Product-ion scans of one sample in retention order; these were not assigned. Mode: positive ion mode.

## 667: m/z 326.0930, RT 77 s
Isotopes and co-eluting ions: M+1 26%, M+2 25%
# Big peaks (> 50 %)
261.0301
# Mid-size peaks (15–50 %)
92.1609
# Small peaks (≤ 15 %)
51.8704; 64.3355; 73.4442; 91.8483; 101.9617; 143.9336; 253.3659

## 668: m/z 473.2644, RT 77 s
# Big peaks (> 50 %)
59.0612
# Mid-size peaks (15–50 %)
118.1450; 182.0475; 226.2108; 423.3091

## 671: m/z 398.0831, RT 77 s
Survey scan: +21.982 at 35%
# Big peaks (> 50 %)
51.5302; 65.5164; 82.6243; 83.4912; 116.6849; 153.7048; 330.6154

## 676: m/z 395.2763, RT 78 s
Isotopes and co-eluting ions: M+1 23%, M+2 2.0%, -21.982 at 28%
# Big peaks (> 50 %)
395.2768
# Small peaks (≤ 15 %)
95.0694; 98.9684; 101.1372; 105.0938; 134.8764; 272.0933; 322.3195; 354.9299; 385.0414

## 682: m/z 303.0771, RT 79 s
# Big peaks (> 50 %)
261.0303
# Mid-size peaks (15–50 %)
50.9752; 55.9233; 79.0770; 164.8016

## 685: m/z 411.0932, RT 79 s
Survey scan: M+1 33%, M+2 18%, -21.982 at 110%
# Big peaks (> 50 %)
411.0936
# Small peaks (≤ 15 %)
53.4407; 62.8053; 96.8186; 104.9931; 185.6456; 229.5873

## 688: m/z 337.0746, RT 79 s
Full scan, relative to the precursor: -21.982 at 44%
# Big peaks (> 50 %)
337.0742
# Small peaks (≤ 15 %)
111.9922; 244.1413; 286.8824; 309.6691

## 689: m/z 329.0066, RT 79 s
# Big peaks (> 50 %)
104.9928; 227.0218
# Mid-size peaks (15–50 %)
229.0018
# Small peaks (≤ 15 %)
74.9099; 247.0056; 274.9053; 323.7085

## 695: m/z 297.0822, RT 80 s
# Big peaks (> 50 %)
283.0302
# Mid-size peaks (15–50 %)
91.0579; 266.9982; 281.0507
# Small peaks (≤ 15 %)
58.9704; 73.0476; 118.8530; 129.0690; 129.0944; 190.2464; 225.0432; 265.0205

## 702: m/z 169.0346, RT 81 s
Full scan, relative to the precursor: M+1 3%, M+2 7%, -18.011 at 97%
# Big peaks (> 50 %)
169.0350
# Mid-size peaks (15–50 %)
53.9651; 86.0970; 151.0414

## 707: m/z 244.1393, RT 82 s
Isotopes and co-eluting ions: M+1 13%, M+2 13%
# Big peaks (> 50 %)
119.0192; 137.0296; 142.0350; 161.0659; 179.0764
# Mid-size peaks (15–50 %)
160.0455
# Small peaks (≤ 15 %)
82.9988; 101.0087; 124.0248; 143.0551; 184.0820; 202.0919; 203.1119

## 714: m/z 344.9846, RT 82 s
# Big peaks (> 50 %)
104.9927; 261.0310
# Mid-size peaks (15–50 %)
262.9819
# Small peaks (≤ 15 %)
61.0140; 303.0535; 320.1352

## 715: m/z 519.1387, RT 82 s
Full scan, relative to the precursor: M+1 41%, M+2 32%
# Big peaks (> 50 %)
167.0551; 299.0605
# Mid-size peaks (15–50 %)
50.8968; 71.0528; 130.9093; 143.0920; 201.0276; 208.1843

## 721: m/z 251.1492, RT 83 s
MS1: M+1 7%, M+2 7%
# Big peaks (> 50 %)
167.0555
# Mid-size peaks (15–50 %)
209.1026
# Small peaks (≤ 15 %)
50.0488; 105.0840; 135.0805; 149.0446; 169.0356; 171.8491; 180.1757; 207.1579

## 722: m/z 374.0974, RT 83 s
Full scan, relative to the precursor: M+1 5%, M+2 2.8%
# Big peaks (> 50 %)
91.0580
# Mid-size peaks (15–50 %)
73.0476; 88.0537; 92.0571; 93.0551; 286.0090; 287.0067; 288.0081; 358.0665
# Small peaks (≤ 15 %)
79.9512

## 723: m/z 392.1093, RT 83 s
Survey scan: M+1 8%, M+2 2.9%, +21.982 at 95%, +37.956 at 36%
# Big peaks (> 50 %)
62.7506; 115.3738; 122.7936; 140.3576; 149.0237; 167.0553; 186.5980

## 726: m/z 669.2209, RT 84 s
# Big peaks (> 50 %)
59.0612
# Mid-size peaks (15–50 %)
66.9862; 125.8594; 418.2059; 457.8417

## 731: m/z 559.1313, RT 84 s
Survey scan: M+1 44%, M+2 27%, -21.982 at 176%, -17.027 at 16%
# Big peaks (> 50 %)
50.0376; 59.7302; 116.8535; 158.5499; 192.2608; 197.2390

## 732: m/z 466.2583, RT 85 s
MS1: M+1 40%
# Big peaks (> 50 %)
107.5658; 191.1071; 291.5655
# Mid-size peaks (15–50 %)
52.7890; 58.4729; 63.1217; 74.8890; 75.1269; 120.9866; 150.3736

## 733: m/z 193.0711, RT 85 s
# Big peaks (> 50 %)
134.1341; 169.0350; 169.0528
# Mid-size peaks (15–50 %)
55.9916; 72.9402

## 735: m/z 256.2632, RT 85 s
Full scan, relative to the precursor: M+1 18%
# Big peaks (> 50 %)
256.2631
# Mid-size peaks (15–50 %)
68.9490; 106.9243; 176.1629; 191.1870; 199.1205

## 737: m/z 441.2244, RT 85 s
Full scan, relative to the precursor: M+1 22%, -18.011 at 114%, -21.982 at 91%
# Big peaks (> 50 %)
57.9723; 61.9188; 63.0330; 126.1326; 153.8589; 408.4081

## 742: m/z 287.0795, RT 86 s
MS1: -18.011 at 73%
# Big peaks (> 50 %)
227.0217
# Mid-size peaks (15–50 %)
102.9523; 227.0392; 229.0014; 247.0115; 249.9917

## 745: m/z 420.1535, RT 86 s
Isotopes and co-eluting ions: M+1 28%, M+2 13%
# Big peaks (> 50 %)
51.0289; 70.0414; 72.0967; 89.9991; 273.1843

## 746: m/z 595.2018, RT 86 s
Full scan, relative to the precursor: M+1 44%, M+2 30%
# Big peaks (> 50 %)
59.0612; 163.7952
# Mid-size peaks (15–50 %)
60.9417; 164.1686; 244.2277; 404.3542; 587.7399

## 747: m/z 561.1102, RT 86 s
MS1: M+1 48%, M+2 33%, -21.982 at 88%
# Big peaks (> 50 %)
310.7551; 561.1151
# Mid-size peaks (15–50 %)
73.8988; 228.2108

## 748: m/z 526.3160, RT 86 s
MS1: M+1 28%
# Big peaks (> 50 %)
52.6153; 60.5788; 69.4370; 80.1423; 102.2995; 114.3870; 128.3048; 165.6474

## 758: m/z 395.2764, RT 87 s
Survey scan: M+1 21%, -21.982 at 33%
# Big peaks (> 50 %)
395.2760
# Mid-size peaks (15–50 %)
188.0089; 209.1141; 280.2985

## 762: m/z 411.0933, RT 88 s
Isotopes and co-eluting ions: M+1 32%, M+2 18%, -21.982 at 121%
# Big peaks (> 50 %)
411.0934
# Small peaks (≤ 15 %)
66.8853; 75.9350; 369.9719

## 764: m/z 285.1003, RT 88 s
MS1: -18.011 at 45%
# Big peaks (> 50 %)
225.0426; 227.0404
# Mid-size peaks (15–50 %)
225.0618; 227.0214
# Small peaks (≤ 15 %)
57.0709; 71.0861; 85.1018; 95.0862; 109.1014; 226.0436; 229.0006; 229.0200; 249.2973; 261.0306

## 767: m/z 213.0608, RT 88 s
# Big peaks (> 50 %)
171.0142; 171.0320
# Mid-size peaks (15–50 %)
103.9174

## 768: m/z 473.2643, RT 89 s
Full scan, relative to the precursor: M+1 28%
# Big peaks (> 50 %)
59.0612
# Mid-size peaks (15–50 %)
99.1364; 169.8252; 210.7952; 252.2148; 365.7407

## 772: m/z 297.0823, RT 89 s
# Big peaks (> 50 %)
283.0303
# Mid-size peaks (15–50 %)
91.0580; 266.9983; 281.0510
# Small peaks (≤ 15 %)
73.0478; 109.9102; 165.1977; 187.9852; 207.0362; 225.0429; 227.0221; 229.0000; 251.0055; 265.0204

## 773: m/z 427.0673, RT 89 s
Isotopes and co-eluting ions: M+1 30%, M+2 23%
# Big peaks (> 50 %)
52.5907; 72.3839; 204.9024; 401.1296

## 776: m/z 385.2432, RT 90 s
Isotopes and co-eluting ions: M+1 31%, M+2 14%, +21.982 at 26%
# Big peaks (> 50 %)
175.0454
# Mid-size peaks (15–50 %)
52.4134; 59.6460; 65.6014; 68.4413; 71.6454; 78.3099; 84.4427; 98.8798; 102.0319

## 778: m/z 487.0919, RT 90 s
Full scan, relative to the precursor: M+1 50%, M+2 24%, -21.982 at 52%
# Big peaks (> 50 %)
487.0900
# Mid-size peaks (15–50 %)
76.0030; 78.1109; 459.3706

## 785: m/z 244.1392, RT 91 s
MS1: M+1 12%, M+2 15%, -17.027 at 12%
# Big peaks (> 50 %)
119.0192; 137.0295; 142.0349; 161.0658; 179.0763
# Mid-size peaks (15–50 %)
160.0454
# Small peaks (≤ 15 %)
73.9643; 101.0087; 124.0248; 143.0556; 184.0820; 202.0937; 203.1135; 235.9052

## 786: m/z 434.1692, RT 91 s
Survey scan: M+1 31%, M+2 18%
# Big peaks (> 50 %)
56.0130; 91.0582; 167.0554; 266.7213

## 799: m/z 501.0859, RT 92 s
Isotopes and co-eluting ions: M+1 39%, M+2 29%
# Big peaks (> 50 %)
68.1008; 72.9430; 88.9762; 398.6543

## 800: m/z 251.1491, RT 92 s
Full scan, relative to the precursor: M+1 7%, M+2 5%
# Big peaks (> 50 %)
167.0555
# Mid-size peaks (15–50 %)
209.1024
# Small peaks (≤ 15 %)
135.0803; 149.0448; 169.0348; 191.0920; 228.0224; 230.0014; 248.0135

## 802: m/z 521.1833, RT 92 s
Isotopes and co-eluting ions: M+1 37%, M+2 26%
# Big peaks (> 50 %)
59.0613
# Small peaks (≤ 15 %)
50.0599; 90.9467; 109.0721; 244.7471

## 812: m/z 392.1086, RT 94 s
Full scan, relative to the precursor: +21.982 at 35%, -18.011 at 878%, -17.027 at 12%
# Big peaks (> 50 %)
91.0578; 224.0643; 226.0628; 227.0408; 301.0610; 302.0597
# Mid-size peaks (15–50 %)
55.9056; 58.9660; 117.0202; 168.0577; 228.0422; 266.0173; 270.8259

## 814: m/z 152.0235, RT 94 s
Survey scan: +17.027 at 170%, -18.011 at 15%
# Big peaks (> 50 %)
64.9139; 73.7982; 89.6254; 109.7852

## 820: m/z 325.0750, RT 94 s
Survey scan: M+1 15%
# Big peaks (> 50 %)
302.0598
# Mid-size peaks (15–50 %)
285.0103
# Small peaks (≤ 15 %)
161.9530; 286.0078; 301.0598

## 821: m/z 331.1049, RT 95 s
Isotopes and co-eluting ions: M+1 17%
# Big peaks (> 50 %)
229.0016; 247.0121
# Mid-size peaks (15–50 %)
57.3865; 82.8002; 83.8592; 85.4762; 89.1572; 100.7134; 124.1475

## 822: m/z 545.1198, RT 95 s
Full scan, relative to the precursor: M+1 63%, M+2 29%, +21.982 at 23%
# Big peaks (> 50 %)
95.1203; 128.0199; 146.9510; 205.9075; 256.8290; 281.0541; 355.0697; 469.0664; 485.1015; 487.0775
# Mid-size peaks (15–50 %)
58.9524

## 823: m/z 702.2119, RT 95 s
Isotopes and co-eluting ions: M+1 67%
# Big peaks (> 50 %)
225.0448; 299.0592; 359.0264; 693.9024

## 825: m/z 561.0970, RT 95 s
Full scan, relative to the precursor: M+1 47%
# Big peaks (> 50 %)
220.9807; 347.0255; 501.0776
# Mid-size peaks (15–50 %)
58.9940

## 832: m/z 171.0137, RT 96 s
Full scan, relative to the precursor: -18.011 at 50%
# Big peaks (> 50 %)
171.0142
# Mid-size peaks (15–50 %)
72.0452; 89.0718; 128.1075

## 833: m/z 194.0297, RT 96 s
# Big peaks (> 50 %)
171.0318
# Mid-size peaks (15–50 %)
77.9826; 85.0278; 118.0144; 170.0370; 170.0529; 171.0140
# Small peaks (≤ 15 %)
56.8965; 100.0272; 171.0468

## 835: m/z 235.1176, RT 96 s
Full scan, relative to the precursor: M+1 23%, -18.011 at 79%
# Big peaks (> 50 %)
169.0348
# Mid-size peaks (15–50 %)
55.4492; 55.6263; 57.2575; 59.3627; 82.5208; 88.3842; 90.9016; 106.6846; 135.5013; 137.1873; 150.7990; 174.4019

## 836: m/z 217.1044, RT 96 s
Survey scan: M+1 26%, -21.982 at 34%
# Big peaks (> 50 %)
217.1048
# Small peaks (≤ 15 %)
78.9636; 84.8925; 88.0303

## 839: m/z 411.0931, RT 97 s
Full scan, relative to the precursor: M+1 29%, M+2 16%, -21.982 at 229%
# Big peaks (> 50 %)
411.0932
# Small peaks (≤ 15 %)
54.0457; 64.9467; 113.9166

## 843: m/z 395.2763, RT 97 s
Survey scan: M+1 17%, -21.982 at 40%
# Big peaks (> 50 %)
395.2760
# Small peaks (≤ 15 %)
119.8949; 352.1038; 391.7258

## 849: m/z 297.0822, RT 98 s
# Big peaks (> 50 %)
283.0302
# Mid-size peaks (15–50 %)
91.0580; 225.0427; 266.9990; 281.0506
# Small peaks (≤ 15 %)
73.0477; 76.9210; 265.0199; 283.2642; 285.0099

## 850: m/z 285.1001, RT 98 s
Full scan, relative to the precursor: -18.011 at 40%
# Big peaks (> 50 %)
225.0426; 225.0618; 227.0403
# Mid-size peaks (15–50 %)
227.0212
# Small peaks (≤ 15 %)
69.9334; 71.9428; 111.0360; 224.0638; 226.0430; 229.0006; 229.0199; 247.0117; 261.0308; 268.9779

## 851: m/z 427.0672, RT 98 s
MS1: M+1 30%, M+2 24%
# Big peaks (> 50 %)
151.8285; 398.2262; 406.3044

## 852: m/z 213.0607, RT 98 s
# Big peaks (> 50 %)
171.0139; 171.0315
# Mid-size peaks (15–50 %)
86.4281; 171.0458
# Small peaks (≤ 15 %)
54.4377; 58.7469; 75.6205; 111.6582

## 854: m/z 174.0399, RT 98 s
# Big peaks (> 50 %)
169.0348
# Mid-size peaks (15–50 %)
51.9435; 61.0382; 90.0304

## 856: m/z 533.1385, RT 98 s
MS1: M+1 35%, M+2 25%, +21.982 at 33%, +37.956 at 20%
# Big peaks (> 50 %)
59.0701; 208.1873; 227.7885; 458.3619

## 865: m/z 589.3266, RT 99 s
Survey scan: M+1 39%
# Big peaks (> 50 %)
59.0613
# Mid-size peaks (15–50 %)
59.9459; 69.0718; 109.0378; 116.1498; 131.9950

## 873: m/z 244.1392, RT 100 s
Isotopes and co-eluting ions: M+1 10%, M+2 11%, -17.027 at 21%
# Big peaks (> 50 %)
119.0192; 137.0295; 142.0350; 161.0659; 179.0764
# Mid-size peaks (15–50 %)
160.0457
# Small peaks (≤ 15 %)
101.0088; 124.0247; 130.0320; 143.0555; 182.8858; 184.0821; 202.0925; 228.0430

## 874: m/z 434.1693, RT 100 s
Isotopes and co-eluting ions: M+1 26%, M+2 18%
# Big peaks (> 50 %)
91.0578; 175.9938; 358.1467; 360.0277
# Mid-size peaks (15–50 %)
234.8105

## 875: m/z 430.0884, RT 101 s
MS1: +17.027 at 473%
# Big peaks (> 50 %)
91.0581; 167.0550; 360.0284
# Mid-size peaks (15–50 %)
73.0476; 359.0295
# Small peaks (≤ 15 %)
63.0608; 69.0189; 168.0564; 258.9093; 350.9181

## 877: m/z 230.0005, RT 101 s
# Big peaks (> 50 %)
76.9641; 90.0536; 100.0760

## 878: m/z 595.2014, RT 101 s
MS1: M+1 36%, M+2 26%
# Big peaks (> 50 %)
59.0613; 76.9678; 365.8686; 475.2440
# Mid-size peaks (15–50 %)
75.8828; 109.1082

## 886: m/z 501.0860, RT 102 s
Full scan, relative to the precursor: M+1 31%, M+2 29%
# Big peaks (> 50 %)
90.1084; 91.4628; 95.3787; 118.8257; 125.1075

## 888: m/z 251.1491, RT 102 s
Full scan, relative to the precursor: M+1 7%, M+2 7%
# Big peaks (> 50 %)
167.0554
# Mid-size peaks (15–50 %)
209.1023
# Small peaks (≤ 15 %)
75.0448; 86.9580; 135.0804; 149.0445; 169.0348; 191.0907; 203.1393; 211.8181; 230.0025

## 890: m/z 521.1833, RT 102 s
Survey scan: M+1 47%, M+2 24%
# Big peaks (> 50 %)
59.0613
# Small peaks (≤ 15 %)
55.7354; 59.7535; 69.4307; 79.7948; 102.8328; 102.8633; 197.3410; 223.0641

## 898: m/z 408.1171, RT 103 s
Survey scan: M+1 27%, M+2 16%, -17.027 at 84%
# Big peaks (> 50 %)
91.0577; 359.0268
# Mid-size peaks (15–50 %)
73.0475; 192.9160; 237.9296

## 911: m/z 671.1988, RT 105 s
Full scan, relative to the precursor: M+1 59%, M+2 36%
# Big peaks (> 50 %)
59.0613
# Mid-size peaks (15–50 %)
225.9039; 229.4011; 438.3112
# Small peaks (≤ 15 %)
76.5352; 248.6971

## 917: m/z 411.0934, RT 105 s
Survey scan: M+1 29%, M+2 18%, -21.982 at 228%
# Big peaks (> 50 %)
411.0931
# Small peaks (≤ 15 %)
60.0440; 99.8757; 335.7899; 340.7576; 340.7982

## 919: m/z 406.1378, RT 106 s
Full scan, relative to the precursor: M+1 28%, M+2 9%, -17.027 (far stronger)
# Big peaks (> 50 %)
62.3532; 63.2022; 72.3231; 76.5196; 80.6020; 80.8310; 332.7287

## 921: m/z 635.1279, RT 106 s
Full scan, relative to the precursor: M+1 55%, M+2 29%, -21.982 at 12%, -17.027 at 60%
# Big peaks (> 50 %)
136.9103; 236.1402; 240.8790; 468.1102; 549.0620; 610.5372; 635.1281

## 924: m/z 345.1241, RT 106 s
# Big peaks (> 50 %)
261.0310
# Mid-size peaks (15–50 %)
104.9927
# Small peaks (≤ 15 %)
51.0446; 117.8873; 121.0993; 219.0154; 303.0557; 314.0412

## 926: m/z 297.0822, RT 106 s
# Big peaks (> 50 %)
283.0302
# Mid-size peaks (15–50 %)
91.0579; 225.0431; 266.9989; 281.0503
# Small peaks (≤ 15 %)
53.9475; 60.0712; 73.0475; 227.0238; 229.0024; 256.2633; 265.0211

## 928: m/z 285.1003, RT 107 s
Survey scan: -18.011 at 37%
# Big peaks (> 50 %)
225.0426; 227.0406
# Mid-size peaks (15–50 %)
225.0620; 227.0211
# Small peaks (≤ 15 %)
81.0704; 224.0645; 226.0434; 229.0011; 229.0201; 247.0117; 270.7050

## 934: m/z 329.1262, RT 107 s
# Big peaks (> 50 %)
104.9924; 227.0216
# Mid-size peaks (15–50 %)
213.0950; 229.0014
# Small peaks (≤ 15 %)
77.0688; 208.0363

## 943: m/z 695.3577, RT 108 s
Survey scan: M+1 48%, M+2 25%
# Big peaks (> 50 %)
59.0613
# Small peaks (≤ 15 %)
110.0613; 274.1978; 482.2667

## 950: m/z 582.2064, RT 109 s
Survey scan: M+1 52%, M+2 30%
# Big peaks (> 50 %)
62.9825; 375.8355; 542.1210
# Mid-size peaks (15–50 %)
53.8933; 53.8961; 57.0079; 89.9430; 96.9979; 105.1371; 357.4271; 461.7405

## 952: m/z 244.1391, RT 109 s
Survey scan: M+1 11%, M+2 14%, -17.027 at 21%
# Big peaks (> 50 %)
119.0192; 137.0295; 142.0349; 161.0658; 179.0764
# Mid-size peaks (15–50 %)
160.0452
# Small peaks (≤ 15 %)
100.0265; 101.0089; 184.0818; 202.0925; 203.1125; 226.0615; 228.0419; 238.1161

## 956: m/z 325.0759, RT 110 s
# Big peaks (> 50 %)
302.0594
# Mid-size peaks (15–50 %)
55.9788; 56.9646; 284.3316; 285.0110

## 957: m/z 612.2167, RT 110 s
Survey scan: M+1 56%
# Big peaks (> 50 %)
76.0764; 291.8928; 464.0347; 466.3192
# Mid-size peaks (15–50 %)
118.8699; 129.0604; 216.2666; 250.2354; 250.7672; 294.7595; 310.1881; 395.9303

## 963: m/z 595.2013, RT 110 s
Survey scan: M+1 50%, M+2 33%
# Big peaks (> 50 %)
59.0613
# Small peaks (≤ 15 %)
369.0023

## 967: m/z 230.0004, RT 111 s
# Big peaks (> 50 %)
74.6735; 220.7054

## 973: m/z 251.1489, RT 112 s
# Big peaks (> 50 %)
167.0553
# Mid-size peaks (15–50 %)
209.1022
# Small peaks (≤ 15 %)
135.0807; 149.0449; 169.0345; 228.0216

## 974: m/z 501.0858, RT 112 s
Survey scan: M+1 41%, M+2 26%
# Big peaks (> 50 %)
110.9489; 275.3072; 350.1972; 382.4035; 486.9285

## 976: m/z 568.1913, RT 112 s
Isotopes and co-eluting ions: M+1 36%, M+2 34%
# Big peaks (> 50 %)
53.9959; 69.9511; 91.0579; 229.8321; 406.6725

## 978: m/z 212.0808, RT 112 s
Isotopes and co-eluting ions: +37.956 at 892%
# Big peaks (> 50 %)
170.0347; 170.0541
# Mid-size peaks (15–50 %)
169.0360; 169.0513

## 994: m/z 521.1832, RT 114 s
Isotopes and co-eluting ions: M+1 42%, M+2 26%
# Big peaks (> 50 %)
59.0613
# Mid-size peaks (15–50 %)
299.0613; 301.0580
# Small peaks (≤ 15 %)
73.0476; 91.0580; 167.0556; 169.0522; 300.0626; 345.9763; 346.9730; 382.0219

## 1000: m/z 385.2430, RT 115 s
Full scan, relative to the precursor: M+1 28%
# Big peaks (> 50 %)
84.8884; 175.0449
# Mid-size peaks (15–50 %)
84.0593; 213.7581; 327.7281

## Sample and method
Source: Homo sapiens
MS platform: Thermo Scientific Q Exactive Orbitrap
Clinical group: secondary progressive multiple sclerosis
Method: lipidomics positive mode
Material: cerebrospinal fluid
Time: run-in end (before transplantation)
Treatment: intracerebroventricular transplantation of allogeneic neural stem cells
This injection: time group: REND
Dataset: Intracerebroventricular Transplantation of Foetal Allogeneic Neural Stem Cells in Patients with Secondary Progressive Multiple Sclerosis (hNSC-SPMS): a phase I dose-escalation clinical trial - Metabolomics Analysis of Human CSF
